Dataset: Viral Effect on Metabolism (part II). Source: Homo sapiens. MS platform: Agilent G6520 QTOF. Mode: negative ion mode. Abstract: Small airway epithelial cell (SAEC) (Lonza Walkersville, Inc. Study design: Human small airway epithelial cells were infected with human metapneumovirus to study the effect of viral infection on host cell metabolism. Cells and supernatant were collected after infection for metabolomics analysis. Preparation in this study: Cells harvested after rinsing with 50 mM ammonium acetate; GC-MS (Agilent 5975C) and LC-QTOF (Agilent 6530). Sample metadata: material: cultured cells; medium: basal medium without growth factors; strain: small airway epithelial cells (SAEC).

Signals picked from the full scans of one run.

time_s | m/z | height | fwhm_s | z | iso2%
112 | 316.118 | 1.4e3 | 5 | - | -
112 | 134.974 | 1.3e3 | 27 | - | -
113 | 537.341 | 1.9e3 | 11 | - | -
113 | 171.008 | 1.4e3 | 8 | - | -
113 | 760.553 | 1.4e3 | 14 | - | -
114 | 599.378 | 4.1e3 | 19 | - | -
114 | 448.276 | 2.0e3 | 12 | - | -
114 | 490.305 | 1.7e3 | 8 | - | -
114 | 700.536 | 1.6e3 | 17 | 1 | -
114 | 565.330 | 1.5e3 | 5 | - | -
115 | 554.345 | 1.4e3 | 6 | - | -
115 | 478.317 | 1.4e3 | 4 | - | -
116 | 435.284 | 4.2e3 | 17 | 1 | -
116 | 534.487 | 4.2e3 | 20 | 1 | -
116 | 463.299 | 3.7e3 | 11 | - | -
116 | 842.588 | 3.6e3 | 17 | 1 | -
116 | 476.336 | 3.5e3 | 8 | - | -
116 | 490.880 | 3.2e3 | 17 | - | -
116 | 508.471 | 2.6e3 | 20 | - | -
116 | 583.351 | 2.6e3 | 18 | - | -
116 | 737.532 | 2.1e3 | 11 | - | -
116 | 390.320 | 1.9e3 | 4 | - | -
116 | 556.331 | 1.4e3 | 10 | - | -
116 | 672.468 | 1.4e3 | 8 | - | -
116 | 471.279 | 1.4e3 | 9 | - | -
116 | 697.301 | 1.3e3 | 9 | - | -
117 | 802.584 | 3.3e3 | 17 | 1 | -
117 | 240.061 | 3.0e3 | 11 | - | -
117 | 445.293 | 2.8e3 | 9 | - | -
117 | 830.609 | 2.2e3 | 10 | 1 | -
117 | 644.596 | 2.1e3 | 20 | 1 | -
117 | 477.333 | 2.1e3 | 7 | - | -
117 | 624.410 | 1.9e3 | 8 | - | -
117 | 60.994 | 1.9e3 | 15 | - | -
117 | 364.237 | 1.9e3 | 18 | - | -
117 | 653.528 | 1.5e3 | 20 | - | -
117 | 679.552 | 1.5e3 | 18 | - | -
117 | 403.339 | 1.3e3 | 19 | - | -
117 | 680.572 | 1.2e3 | 11 | - | -
117 | 443.268 | 1.2e3 | 6 | - | -
118 | 166.046 | 3.2e3 | 6 | - | -
118 | 149.010 | 3.0e3 | 17 | - | -
118 | 91.023 | 2.4e3 | 11 | - | -
118 | 492.873 | 2.2e3 | 16 | - | -
118 | 241.058 | 2.0e3 | 8 | - | -
118 | 415.298 | 1.7e3 | 4 | - | -
118 | 625.503 | 1.7e3 | 13 | - | -
118 | 834.589 | 1.5e3 | 17 | - | -
118 | 695.316 | 1.4e3 | 11 | - | -
118 | 167.043 | 1.2e3 | 6 | - | -
119 | 375.309 | 2.6e3 | 15 | - | -
119 | 759.564 | 2.1e3 | 23 | - | -
119 | 313.275 | 2.0e3 | 16 | - | -
119 | 653.533 | 1.7e3 | 14 | 1 | -
119 | 815.556 | 1.6e3 | 17 | - | -
119 | 316.113 | 1.5e3 | 7 | - | -
119 | 423.312 | 1.5e3 | 4 | - | -
120 | 648.627 | 3.1e3 | 30 | 1 | -
120 | 297.046 | 2.5e3 | 8 | - | -
120 | 318.902 | 2.2e3 | 17 | - | -
120 | 488.888 | 1.9e3 | 17 | - | -
120 | 279.232 | 1.6e3 | 31 | - | -
120 | 620.595 | 1.5e3 | 20 | - | -
120 | 387.309 | 1.4e3 | 9 | - | -
121 | 401.055 | 3.9e3 | 19 | - | -
121 | 594.509 | 2.3e3 | 18 | 1 | -
121 | 708.646 | 1.9e3 | 20 | 1 | -
121 | 399.310 | 1.8e3 | 19 | - | -
121 | 225.026 | 1.5e3 | 10 | - | -
121 | 407.054 | 1.4e3 | 22 | - | -
121 | 279.126 | 1.4e3 | 14 | - | -
121 | 618.476 | 1.2e3 | 8 | - | -
122 | 343.320 | 4.2e3 | 17 | - | -
122 | 597.524 | 3.6e3 | 19 | - | -
122 | 503.161 | 3.3e3 | 16 | - | -
122 | 706.631 | 2.7e3 | 19 | - | -
122 | 510.487 | 2.0e3 | 19 | - | -
122 | 445.361 | 1.3e3 | 11 | - | -
123 | 373.294 | 3.1e3 | 17 | - | -
123 | 242.177 | 3.1e3 | 21 | - | -
123 | 385.162 | 2.1e3 | 12 | - | -
123 | 316.905 | 1.9e3 | 13 | - | -
123 | 832.585 | 1.7e3 | 9 | - | -
124 | 123.013 | 3.5e3 | 26 | - | -
124 | 741.183 | 3.3e3 | 18 | 1 | -
124 | 1069.305 | 2.7e3 | 14 | - | -
124 | 366.109 | 2.5e3 | 25 | - | -
124 | 432.866 | 2.1e3 | 17 | - | -
125 | 123.011 | 3.2e3 | 14 | - | -
125 | 426.875 | 2.8e3 | 17 | - | -
125 | 253.082 | 2.4e3 | 10 | - | -
125 | 651.516 | 2.0e3 | 15 | - | -
125 | 282.928 | 1.4e3 | 17 | - | -
125 | 568.492 | 1.4e3 | 16 | - | -
125 | 424.115 | 1.3e3 | 22 | - | -
126 | 743.169 | 3.9e3 | 18 | 1 | -
126 | 133.065 | 2.5e3 | 17 | - | -
126 | 265.253 | 2.4e3 | 18 | - | -
126 | 206.162 | 1.8e3 | 18 | - | -
126 | 472.180 | 1.7e3 | 24 | - | -
